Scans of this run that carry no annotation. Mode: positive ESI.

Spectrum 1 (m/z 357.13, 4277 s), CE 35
minor, below 5%: [135.083	221.152	293.165	235.090	307.194]
moderate, 5-30%: [321.195]
major, above 30% of base peak: [339.135]

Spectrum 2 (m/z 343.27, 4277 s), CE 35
minor, below 5%: [311.146]
major, above 30% of base peak: [325.241]

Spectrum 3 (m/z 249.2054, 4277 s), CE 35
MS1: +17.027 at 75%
minor, below 5%: [219.022	191.142	234.039	206.180	179.138	190.118	202.925]
moderate, 5-30%: [116.937	231.151	100.858	221.148	193.094	132.950	188.955	207.154]
major, above 30% of base peak: [172.986	114.902	174.902]

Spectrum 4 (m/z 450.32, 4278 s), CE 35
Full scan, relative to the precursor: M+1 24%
major, above 30% of base peak: [432.168	414.317]

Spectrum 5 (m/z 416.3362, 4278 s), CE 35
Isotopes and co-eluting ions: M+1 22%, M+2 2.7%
minor, below 5%: [180.967	163.013	327.163	138.937	395.279	303.175]
moderate, 5-30%: [269.132	399.061	238.240	220.242	304.232	297.322	283.169	199.189	149.137	227.003	156.925	284.126	145.934	403.440	399.704	332.148	242.118	408.841	269.935	241.222	135.109	293.252]
major, above 30% of base peak: [357.112	339.209	237.180	145.072	255.216	219.186	358.162	340.259]

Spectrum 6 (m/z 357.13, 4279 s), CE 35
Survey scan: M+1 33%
minor, below 5%: [135.024	162.932]
moderate, 5-30%: [321.175]
major, above 30% of base peak: [339.141]

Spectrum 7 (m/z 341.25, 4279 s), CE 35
minor, below 5%: [281.158	247.147	299.160	210.843	171.027	151.089	326.176	217.077	253.176	245.235]
moderate, 5-30%: [327.161]
major, above 30% of base peak: [323.220]

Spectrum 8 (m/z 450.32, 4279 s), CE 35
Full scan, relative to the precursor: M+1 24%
minor, below 5%: [391.399	340.654	419.223	406.441	416.309	405.219	367.053	434.310]
moderate, 5-30%: [414.149	358.435	357.207]
major, above 30% of base peak: [415.272	433.302	432.357]

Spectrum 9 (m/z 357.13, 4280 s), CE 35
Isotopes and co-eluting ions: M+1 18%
minor, below 5%: [135.015	235.255	203.152	307.204	221.029	191.025	325.211]
moderate, 5-30%: [321.088]
major, above 30% of base peak: [339.184]

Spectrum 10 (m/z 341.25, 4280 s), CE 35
minor, below 5%: [305.193	313.298	281.134	309.210	253.200	283.255]
moderate, 5-30%: [327.193]
major, above 30% of base peak: [323.257]

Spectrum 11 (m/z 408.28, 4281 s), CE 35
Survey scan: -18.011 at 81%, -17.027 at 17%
moderate, 5-30%: [351.725	149.027	348.140	200.942	359.135	259.225	376.278	376.907	394.133	355.355	362.196	209.150	236.021	345.081	345.834	308.125	155.136	393.429	379.462	157.819	357.340	284.229]
major, above 30% of base peak: [349.314	372.451	241.030	341.184	215.221	363.131	311.946	391.424	285.090	311.321	366.369	350.327	195.120	375.202]

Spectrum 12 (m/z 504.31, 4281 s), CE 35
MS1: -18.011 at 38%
minor, below 5%: [351.227	383.233	427.078	484.033	380.173	468.307	473.292	213.221	489.334	407.699	348.884	420.450	475.325	253.121	207.263	429.259	432.102	469.557	453.125	459.052	194.984	435.037	355.017]
moderate, 5-30%: [490.432	487.021	455.433	474.373	254.916	460.449	485.480	273.323	390.943	345.310	441.482	494.845]
major, above 30% of base peak: [486.138]

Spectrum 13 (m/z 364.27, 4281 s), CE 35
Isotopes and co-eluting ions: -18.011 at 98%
moderate, 5-30%: [297.933	333.115	289.030	276.099	178.105	275.056	331.147	349.331	328.035	233.132	167.108	272.162	304.152	247.242	135.073	127.088	328.980	136.101	168.034	291.090	151.979	306.033	300.988	239.759	208.926	309.893	235.111	332.071]
major, above 30% of base peak: [334.126	346.141	347.176	210.153	183.025	300.232	350.246	322.940]

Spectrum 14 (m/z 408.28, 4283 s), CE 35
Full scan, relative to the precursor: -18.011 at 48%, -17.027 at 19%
minor, below 5%: [289.184	160.970	212.227]
moderate, 5-30%: [295.334	317.086	356.915	353.240	380.428	362.362	314.886	138.818	318.260	345.033	373.241	394.837	370.717	195.148	376.275	214.968	318.895	340.952	202.940	301.310	163.089	367.192	265.172]
major, above 30% of base peak: [391.293	285.105	154.860	323.359	337.235	377.335	372.424]

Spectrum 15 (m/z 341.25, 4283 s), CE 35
minor, below 5%: [309.210	305.316	217.037	299.314	281.154	324.230	135.044	172.788]
moderate, 5-30%: [327.116	313.206]
major, above 30% of base peak: [323.239]

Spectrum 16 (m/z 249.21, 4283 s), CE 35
minor, below 5%: [136.042	86.976	207.116	183.057	159.163	189.193	191.074	179.210]
moderate, 5-30%: [231.055	174.910	221.152	100.911	228.129	193.056	203.185	217.072	132.988]
major, above 30% of base peak: [172.903	115.017]

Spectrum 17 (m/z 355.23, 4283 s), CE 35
minor, below 5%: [327.219	214.904	201.097	239.110	319.330	309.283	247.012	241.228	341.368	343.974	267.219	271.032	326.285	227.976]
moderate, 5-30%: [314.000	323.202	281.246	312.890]
major, above 30% of base peak: [337.285]

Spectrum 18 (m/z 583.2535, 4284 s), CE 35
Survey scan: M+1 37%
minor, below 5%: [343.203	569.449	374.249	342.242	567.400	356.389	512.435	547.457	522.430	387.209	524.435	416.324	385.415	306.278	414.304	344.273	358.294]
moderate, 5-30%: [565.384	566.378	555.327	568.366	510.345	539.456	304.183	521.334	404.304	280.264	297.166	511.387	556.429	384.215	540.492	366.233	523.408]
major, above 30% of base peak: [402.234	403.244]

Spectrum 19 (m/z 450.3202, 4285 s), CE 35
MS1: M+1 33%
minor, below 5%: [340.307	378.986	391.474]
moderate, 5-30%: [432.342	358.367	357.369]
major, above 30% of base peak: [433.264	415.367]

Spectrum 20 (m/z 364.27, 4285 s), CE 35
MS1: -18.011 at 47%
moderate, 5-30%: [209.087	301.115	148.938	305.709	247.990	319.374	343.152	332.217	274.038	317.287	323.068	330.339	286.208	166.948	160.016	320.357	315.326	313.940	255.095	237.231	131.135	287.169	350.138	276.877	306.322	228.025	217.275	122.949	231.163	229.177]
major, above 30% of base peak: [346.317	347.141	336.323	295.293	171.092	337.131]

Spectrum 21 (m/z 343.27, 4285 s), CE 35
minor, below 5%: [311.169	283.087]
major, above 30% of base peak: [325.262]

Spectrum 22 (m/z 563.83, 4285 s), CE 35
minor, below 5%: [331.118	521.905	514.202	245.083	472.306	233.170	504.270	410.714	537.473	527.394]
moderate, 5-30%: [531.463	546.148	409.733	450.343	516.040	520.508	382.440	369.105	518.304	327.186	375.054	549.356	548.523	535.560	381.422	554.795	423.242	546.819	442.973	407.416	536.444	335.965	533.434	181.117	396.262]
major, above 30% of base peak: [545.216]

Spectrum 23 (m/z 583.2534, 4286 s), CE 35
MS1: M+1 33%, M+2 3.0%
minor, below 5%: [280.301	342.200	415.312	356.201	524.158	547.456	387.203	306.372	523.110	509.228	512.444	335.862	389.192	375.354	418.339	419.192	384.316	437.241	564.273]
moderate, 5-30%: [555.410	304.226	539.413	403.380	566.327	568.427	297.150	366.201	511.336	510.396	569.320	521.276	556.471	374.345	358.361]
major, above 30% of base peak: [402.261	565.434]

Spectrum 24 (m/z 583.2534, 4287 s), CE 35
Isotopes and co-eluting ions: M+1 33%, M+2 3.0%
minor, below 5%: [343.219	280.175	342.231	366.166	374.333	522.400	540.415	523.453	567.330	356.247	569.367	524.244	387.266	385.357	512.367	548.322	344.247	305.234	416.421	367.347]
moderate, 5-30%: [566.339	555.405	304.209	568.330	539.418	510.365	511.346	297.300	521.333	404.296	547.390	384.210	556.519]
major, above 30% of base peak: [402.250	403.272	565.376]

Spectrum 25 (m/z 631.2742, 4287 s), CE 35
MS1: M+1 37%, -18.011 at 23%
minor, below 5%: [569.991	520.206	577.362	426.269	432.419	435.443	479.255	344.210	524.385	585.446	613.935	513.908	546.464	452.316	410.982	538.255]
moderate, 5-30%: [595.412	478.174	480.317	466.404]
major, above 30% of base peak: [613.060	581.315	599.159]

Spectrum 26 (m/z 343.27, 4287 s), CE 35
minor, below 5%: [311.109	307.335	328.138]
major, above 30% of base peak: [325.315]

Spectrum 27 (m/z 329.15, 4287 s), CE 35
minor, below 5%: [311.233	310.206]
moderate, 5-30%: [255.063]
major, above 30% of base peak: [297.117]

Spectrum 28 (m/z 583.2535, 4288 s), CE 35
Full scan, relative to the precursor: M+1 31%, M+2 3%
minor, below 5%: [358.256	280.158	540.594	374.220	307.214	387.389	547.422	384.388	267.235	512.349	359.420	356.312]
moderate, 5-30%: [403.412	555.561	566.461	304.202	510.327	539.277	568.486	297.167	521.503	404.313	343.112	556.491	567.401	511.312	366.070	523.389]
major, above 30% of base peak: [402.270	565.346]

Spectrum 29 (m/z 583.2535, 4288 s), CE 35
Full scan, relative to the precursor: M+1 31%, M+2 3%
minor, below 5%: [366.287	540.525	387.326	343.198	358.243	522.428	524.513	416.368	567.344	357.223	547.340	356.240	569.250	512.173	389.261	345.298	388.337]
moderate, 5-30%: [565.366	555.371	566.356	539.466	304.226	521.401	297.166	568.453	511.280	404.298	510.417	384.212	374.133	342.218	280.180	523.400	556.332]
major, above 30% of base peak: [402.253	403.282]

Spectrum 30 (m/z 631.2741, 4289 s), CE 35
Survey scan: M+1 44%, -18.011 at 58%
minor, below 5%: [532.397	476.296	546.318	622.315	488.523	389.166	613.883	542.287	492.879	601.598	533.594	593.156	382.345	370.334]
moderate, 5-30%: [478.235	595.316	585.385	604.444	480.279	587.466]
major, above 30% of base peak: [613.125	599.231	581.351]

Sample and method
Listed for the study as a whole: food metagenome, blank sample
Acquired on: LTQ-FT (Thermo Fisher Scientific)
Sample: food: Pork sausage Vienna; organism: food metagenome
Title: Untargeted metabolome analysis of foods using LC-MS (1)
